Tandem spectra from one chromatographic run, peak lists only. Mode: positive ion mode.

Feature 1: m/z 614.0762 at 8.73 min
Product m/z  int
610.733  100
611.066  98
611.399  64
117.095  40
611.733  38
175.137  30
389.253  30
447.290  29
103.042  20
563.375  19

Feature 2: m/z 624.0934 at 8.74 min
Product m/z  int
622.025  100
117.095  36
175.137  36
447.295  34
133.088  32
389.249  27
177.116  23
621.412  22
620.734  19
233.176  18

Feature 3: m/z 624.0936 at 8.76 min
Product m/z  int
622.029  100
117.095  61
175.136  50
447.292  44
133.088  26
115.080  25
233.177  24
621.409  23
389.252  23
89.066  21

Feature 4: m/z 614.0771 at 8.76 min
Product m/z  int
611.067  100
611.401  70
610.732  64
611.737  26
447.292  17
389.251  16
175.137  15
117.094  14
133.088  7
563.376  7

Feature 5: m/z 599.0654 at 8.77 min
Product m/z  int
596.056  100
596.392  92
596.728  57
117.096  47
597.067  34
389.248  32
175.137  31
447.292  31
505.331  24
371.242  20

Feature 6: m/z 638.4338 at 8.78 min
Product m/z  int
447.292  100
117.095  76
505.334  58
389.251  56
563.377  50
175.137  44
539.306  41
635.068  39
481.265  38
133.089  34

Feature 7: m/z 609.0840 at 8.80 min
Product m/z  int
447.292  100
117.095  91
563.378  80
389.250  71
505.338  68
133.090  63
175.136  54
509.290  49
393.212  49
331.207  47

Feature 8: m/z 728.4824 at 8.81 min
Product m/z  int
728.482  100
117.095  7
175.136  6
447.290  4
389.251  4
157.126  4
505.298  3
679.424  3
505.333  3
621.383  3

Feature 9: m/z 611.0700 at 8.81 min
Product m/z  int
611.069  100
447.293  14
117.095  12
563.376  11
331.211  10
389.248  9
175.136  8
505.334  8
567.336  7
393.209  7

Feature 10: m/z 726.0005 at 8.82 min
Product m/z  int
117.095  100
175.138  83
117.059  69
157.126  57
447.291  53
505.299  52
186.129  50
722.490  48
679.423  42
389.252  41

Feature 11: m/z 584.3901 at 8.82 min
Product m/z  int
299.140  100
581.383  47
581.718  46
582.367  39
582.053  32
447.294  20
582.865  13
389.254  11
300.144  11
505.336  10

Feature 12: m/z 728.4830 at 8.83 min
Product m/z  int
728.481  100
117.095  8
447.294  5
175.135  4
157.107  4
389.249  4
679.420  3
157.127  3
563.338  3
447.259  3

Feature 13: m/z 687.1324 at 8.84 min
Product m/z  int
117.094  100
133.090  80
629.754  51
175.137  41
629.418  37
177.117  36
99.085  33
89.064  30
630.097  30
683.769  30

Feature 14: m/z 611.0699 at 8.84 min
Product m/z  int
611.070  100
117.095  15
447.295  15
505.335  11
389.253  11
563.382  9
175.137  9
393.207  9
331.212  8
313.201  8

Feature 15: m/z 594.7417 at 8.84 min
Product m/z  int
447.297  100
117.094  81
505.335  72
389.249  69
133.089  57
563.373  56
175.135  50
89.064  48
349.184  47
331.208  45

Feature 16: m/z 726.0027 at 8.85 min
Product m/z  int
722.495  100
117.095  64
722.999  63
175.135  51
233.179  34
186.128  30
87.049  30
621.377  27
447.254  26
447.295  26

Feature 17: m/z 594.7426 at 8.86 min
Product m/z  int
117.094  100
389.250  82
447.289  82
313.199  57
349.184  55
331.211  48
581.351  46
505.337  41
523.310  39
563.381  38

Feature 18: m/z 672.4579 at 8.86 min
Product m/z  int
670.457  100
669.447  32
669.951  18
117.094  15
175.136  11
99.085  11
157.124  10
177.116  10
133.089  9
89.064  9

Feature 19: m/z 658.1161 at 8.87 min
Product m/z  int
117.095  100
133.091  89
175.136  87
157.127  49
609.389  49
447.288  49
233.175  49
389.252  46
600.410  44
89.064  41

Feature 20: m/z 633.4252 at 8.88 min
Product m/z  int
117.096  100
133.090  60
115.079  53
630.406  52
630.747  48
630.074  46
175.138  45
233.176  43
157.125  43
631.401  40

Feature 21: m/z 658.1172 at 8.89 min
Product m/z  int
175.137  100
117.094  95
133.089  69
87.049  55
389.250  49
593.383  44
447.295  43
157.125  43
177.115  43
89.064  42

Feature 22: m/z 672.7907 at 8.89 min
Product m/z  int
670.455  100
670.962  66
669.446  30
117.095  27
447.294  20
133.088  17
175.139  16
669.951  15
89.064  14
389.253  13

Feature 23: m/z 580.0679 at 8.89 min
Product m/z  int
299.140  100
117.095  70
505.334  54
389.252  53
447.290  49
563.376  31
133.091  29
421.248  29
331.211  27
483.308  26

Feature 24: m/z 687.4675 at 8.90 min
Product m/z  int
117.094  100
389.253  58
505.337  52
175.136  44
447.293  43
233.179  41
621.417  40
563.373  39
629.755  39
133.091  35

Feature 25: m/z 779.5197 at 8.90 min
Product m/z  int
779.517  100
175.136  7
117.095  6
389.253  5
447.292  4
157.126  4
505.332  3
157.106  3
665.413  3
607.363  3

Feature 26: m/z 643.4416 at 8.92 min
Product m/z  int
447.290  100
117.094  89
175.137  76
389.249  66
133.090  64
89.064  59
640.079  59
505.335  58
177.114  49
640.419  44

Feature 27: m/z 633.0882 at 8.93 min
Product m/z  int
630.415  100
630.080  84
630.752  60
631.085  26
117.095  12
631.408  11
389.255  10
447.292  9
99.085  8
177.117  8

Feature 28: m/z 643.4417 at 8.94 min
Product m/z  int
389.252  100
117.094  96
447.296  94
175.136  81
233.175  70
89.064  65
505.333  61
611.367  57
621.414  55
115.079  52

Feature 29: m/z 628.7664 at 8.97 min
Product m/z  int
175.136  100
117.094  96
447.293  71
133.089  69
389.251  60
505.335  45
621.415  41
331.211  36
411.251  35
233.177  34

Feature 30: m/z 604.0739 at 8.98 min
Product m/z  int
601.400  100
601.065  81
600.729  77
117.095  54
389.251  45
447.293  33
601.730  27
157.125  24
331.209  24
175.135  23

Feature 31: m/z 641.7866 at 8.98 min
Product m/z  int
117.095  100
639.410  92
639.745  90
389.253  87
447.295  80
175.135  78
563.375  66
505.337  56
621.420  52
553.317  50

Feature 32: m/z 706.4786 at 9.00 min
Product m/z  int
117.095  100
133.090  94
175.136  86
115.080  56
99.084  46
233.179  42
177.116  36
87.049  35
670.961  33
653.402  32

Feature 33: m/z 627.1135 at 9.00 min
Product m/z  int
355.071  100
223.066  61
299.062  60
356.072  32
447.291  30
285.011  28
175.136  25
371.101  23
357.071  23
625.381  23

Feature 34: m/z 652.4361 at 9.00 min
Product m/z  int
649.419  100
117.094  84
649.749  76
650.418  64
563.374  61
389.253  58
650.084  57
447.294  51
175.136  51
630.420  48

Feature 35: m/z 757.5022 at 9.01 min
Product m/z  int
757.501  100
117.095  13
175.136  6
389.252  5
447.273  4
621.379  4
679.433  4
389.216  3
157.106  3
186.125  3

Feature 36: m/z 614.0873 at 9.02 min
Product m/z  int
447.289  100
117.095  92
389.249  91
505.332  84
611.390  78
175.135  73
611.895  63
563.375  60
581.353  57
407.222  54

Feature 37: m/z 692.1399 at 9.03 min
Product m/z  int
117.095  100
133.089  63
175.136  56
233.178  46
447.294  45
99.085  39
115.079  38
505.335  36
89.064  32
393.208  29

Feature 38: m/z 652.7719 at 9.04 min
Product m/z  int
157.128  100
133.090  99
649.419  94
175.138  92
650.089  86
649.744  85
389.252  83
505.337  82
313.203  79
630.415  77

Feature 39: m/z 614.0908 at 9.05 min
Product m/z  int
447.291  100
389.248  83
117.095  74
563.377  70
175.137  69
505.332  67
611.385  51
611.893  45
355.071  42
349.189  39

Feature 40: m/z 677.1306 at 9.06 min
Product m/z  int
133.089  100
175.137  93
117.095  86
115.080  73
177.116  68
447.293  51
99.084  41
89.064  40
674.108  38
405.250  35

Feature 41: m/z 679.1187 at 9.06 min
Product m/z  int
679.115  100
133.090  15
117.095  11
175.136  11
677.416  10
177.116  8
87.049  8
99.085  7
115.078  6
653.408  6

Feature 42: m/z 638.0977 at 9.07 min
Product m/z  int
635.148  100
87.049  84
117.095  67
635.080  52
636.148  42
175.137  40
115.079  33
133.090  30
505.333  28
635.420  27

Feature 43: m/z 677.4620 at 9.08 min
Product m/z  int
117.094  100
175.135  74
133.089  61
89.064  51
87.049  41
157.125  40
447.285  37
233.177  35
177.114  33
99.085  30

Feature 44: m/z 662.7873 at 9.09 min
Product m/z  int
117.095  100
133.089  91
177.116  57
99.085  54
175.135  53
157.125  35
505.338  33
389.250  31
87.049  31
621.418  30

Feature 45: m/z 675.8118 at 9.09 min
Product m/z  int
117.096  100
175.137  91
133.090  75
157.126  63
177.115  62
115.079  55
99.084  46
563.373  44
674.101  43
233.176  43

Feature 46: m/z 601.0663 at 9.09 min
Product m/z  int
601.064  100
389.251  13
505.329  11
447.294  11
117.093  10
175.135  9
99.083  8
371.238  8
563.376  8
425.257  7

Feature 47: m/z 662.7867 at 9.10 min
Product m/z  int
117.095  100
133.089  63
175.135  49
99.086  48
144.080  41
89.064  36
659.761  36
447.289  35
389.249  34
505.327  32

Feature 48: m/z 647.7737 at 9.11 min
Product m/z  int
117.095  100
644.751  54
175.136  51
115.080  48
99.085  45
645.081  44
233.176  41
133.089  40
177.114  38
477.301  38

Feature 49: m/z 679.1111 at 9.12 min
Product m/z  int
679.111  100
117.094  14
447.293  12
505.333  12
99.084  9
389.252  9
563.376  9
677.409  9
133.088  8
175.135  8

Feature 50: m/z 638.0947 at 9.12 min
Product m/z  int
635.086  100
634.750  58
635.419  49
635.753  31
117.095  26
87.049  22
447.291  19
175.134  16
99.084  13
505.335  10

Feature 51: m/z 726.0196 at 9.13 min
Product m/z  int
117.095  100
175.136  64
447.292  58
389.249  57
505.333  51
621.419  50
563.375  47
233.176  38
157.126  34
679.459  34

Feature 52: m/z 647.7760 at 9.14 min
Product m/z  int
117.094  100
175.136  83
447.293  76
133.089  68
233.176  47
115.079  45
645.085  44
644.751  42
177.112  41
505.338  41

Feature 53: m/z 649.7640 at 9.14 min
Product m/z  int
649.764  100
117.095  15
175.136  10
447.292  10
389.250  10
133.090  9
647.419  8
563.378  7
115.080  7
177.117  6

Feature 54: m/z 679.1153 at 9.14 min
Product m/z  int
679.114  100
117.094  15
505.334  14
447.292  11
175.135  11
389.251  11
133.089  10
677.410  9
655.383  8
563.372  8

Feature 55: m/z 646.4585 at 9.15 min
Product m/z  int
117.094  100
447.290  65
133.089  65
175.135  62
505.331  60
644.751  48
389.252  47
644.414  47
115.079  43
643.411  42

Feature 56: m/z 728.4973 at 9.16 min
Product m/z  int
728.498  100
505.334  8
117.095  8
389.253  7
447.294  7
563.377  6
621.419  5
175.135  5
679.460  4
233.176  3

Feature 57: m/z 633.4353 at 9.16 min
Product m/z  int
117.095  100
175.136  69
630.415  69
447.291  66
133.087  47
563.379  46
631.906  43
115.079  43
630.078  43
389.246  39

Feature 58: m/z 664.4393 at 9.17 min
Product m/z  int
664.436  100
447.292  19
175.135  14
563.374  13
117.094  13
389.249  12
505.334  10
621.419  10
331.212  7
611.367  7

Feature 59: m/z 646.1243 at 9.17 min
Product m/z  int
117.094  100
447.290  96
175.136  86
644.419  83
644.083  80
389.252  71
563.374  64
505.333  62
133.088  62
621.417  62

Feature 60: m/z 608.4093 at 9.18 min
Product m/z  int
605.401  100
605.739  66
606.067  50
115.080  35
117.095  35
389.253  34
447.292  32
175.136  31
505.340  30
563.374  30

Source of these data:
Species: Mus musculus
Acquired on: impact
This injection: health: Chagas disease (infected); infection phase: post; time: day 35 post-infection; method: LC-MS C18 positive ESI, maXis Impact; material: feces; extract: 50% methanol; treatment: Trypanosoma cruzi infection (CL+Luc); latitude and longitude as deposited: 32.84 N, 117.26 W
